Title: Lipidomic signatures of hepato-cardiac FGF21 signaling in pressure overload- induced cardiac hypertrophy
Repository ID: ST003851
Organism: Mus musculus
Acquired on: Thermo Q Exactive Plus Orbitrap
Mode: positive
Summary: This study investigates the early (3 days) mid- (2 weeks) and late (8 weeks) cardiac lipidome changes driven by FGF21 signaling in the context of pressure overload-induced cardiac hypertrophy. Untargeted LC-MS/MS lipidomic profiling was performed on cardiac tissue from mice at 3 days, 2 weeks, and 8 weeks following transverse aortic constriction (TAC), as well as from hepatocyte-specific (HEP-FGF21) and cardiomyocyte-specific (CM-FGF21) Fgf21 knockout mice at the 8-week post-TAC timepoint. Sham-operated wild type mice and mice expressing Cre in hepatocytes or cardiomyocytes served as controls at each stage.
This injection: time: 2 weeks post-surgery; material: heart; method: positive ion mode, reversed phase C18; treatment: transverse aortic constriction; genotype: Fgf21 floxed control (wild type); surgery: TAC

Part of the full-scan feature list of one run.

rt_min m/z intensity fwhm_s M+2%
14.59 843.731 7.5e5 13 16
14.59 346.222 1.5e5 76 -
14.59 348.237 1.4e5 168 -
14.59 358.258 1.3e5 131 -
14.59 366.248 1.3e5 74 -
14.59 800.647 9.5e4 6 -
14.60 846.695 1.1e6 13 -
14.60 348.325 9.9e4 119 -
14.60 894.693 9.6e4 5 -
14.60 346.258 7.6e4 39 -
14.62 608.634 6.5e5 4 -
14.62 676.660 2.7e5 11 -
14.62 362.253 1.7e5 53 -
14.62 320.206 1.3e5 76 -
14.62 658.649 1.3e5 8 -
14.62 334.221 1.2e5 173 -
14.64 1101.892 1.4e5 8 -
14.64 840.727 1.4e5 4 -
14.64 488.322 1.1e5 76 -
14.64 1115.908 9.3e4 4 -
14.64 436.290 7.5e4 70 -
14.66 709.718 2.1e6 5 -
14.66 830.663 2.1e6 5 -
14.66 828.650 1.6e6 5 -
14.66 872.710 1.6e6 15 17
14.66 694.682 1.2e6 5 -
14.66 723.733 9.4e5 5 -
14.66 672.626 8.7e5 3 -
14.66 1495.962 4.6e5 7 -
14.66 378.248 1.6e5 69 -
14.66 848.701 1.6e5 12 -
14.66 814.688 1.3e5 12 -
14.66 764.523 1.3e5 7 -
14.66 1073.862 1.2e5 8 -
14.66 474.342 1.2e5 55 -
14.66 420.259 1.1e5 74 -
14.66 504.316 8.3e4 14 -
14.66 170.096 7.5e4 14 -
14.67 699.595 1.8e6 20 9
14.67 695.503 1.6e6 6 -
14.67 800.716 6.2e5 8 -
14.67 758.668 4.3e5 8 -
14.67 577.519 4.3e5 7 -
14.67 1030.782 4.1e5 4 -
14.67 460.290 1.3e5 54 -
14.67 726.661 1.0e5 9 -
14.67 783.573 7.8e4 8 -
14.67 784.586 7.7e4 14 -
14.70 786.700 1.5e6 8 -
14.70 684.614 2.1e5 10 -
14.70 473.377 1.2e5 14 -
14.70 326.378 8.1e4 109 -
14.70 562.404 8.0e4 35 -
14.70 406.243 7.6e4 38 -
14.70 476.285 7.4e4 38 -
14.74 888.707 3.5e5 17 -
14.74 898.726 2.5e5 16 -
14.74 1030.805 1.8e5 7 -
14.74 390.248 1.6e5 78 -
14.74 392.264 1.5e5 44 -
14.77 1488.987 1.9e6 10 -
14.77 1438.972 8.0e5 8 -
14.77 621.487 7.4e5 14 -
14.77 571.471 6.2e5 10 -
14.77 1058.813 5.7e5 8 -
14.77 1462.972 5.4e5 8 -
14.77 1421.946 4.5e5 8 -
14.77 310.309 2.7e5 18 -
14.77 460.326 1.7e5 54 -
14.77 318.315 1.4e5 50 -
14.77 298.346 1.1e5 49 -
14.80 826.668 2.1e6 8 -
14.80 388.255 1.1e6 8 -
14.80 169.086 1.0e6 8 -
14.80 612.557 5.6e5 10 -
14.80 415.211 4.3e5 263 -
14.80 590.427 3.0e5 8 -
14.80 394.352 2.8e5 10 -
14.80 816.647 2.8e5 43 -
14.80 153.091 2.0e5 53 -
14.80 300.144 2.0e5 27 -
14.80 275.277 1.9e5 64 -
14.80 283.175 1.9e5 320 -
14.80 300.201 1.9e5 270 -
14.80 196.133 1.8e5 137 -
14.80 681.482 1.5e5 21 -
14.83 385.273 4.1e5 14 -
14.83 665.459 1.4e5 27 -
14.83 748.541 1.3e5 25 -
14.83 432.238 1.2e5 38 -
14.83 334.185 1.2e5 61 -
14.87 941.741 9.6e5 8 -
14.87 890.779 2.0e5 12 -
14.87 226.180 1.8e5 104 -
14.87 759.637 1.5e5 34 -
14.87 862.692 1.3e5 20 -
14.87 502.337 1.3e5 53 -
14.90 673.518 1.6e6 10 -
14.90 815.699 1.4e6 37 -
14.90 864.706 1.4e6 17 -
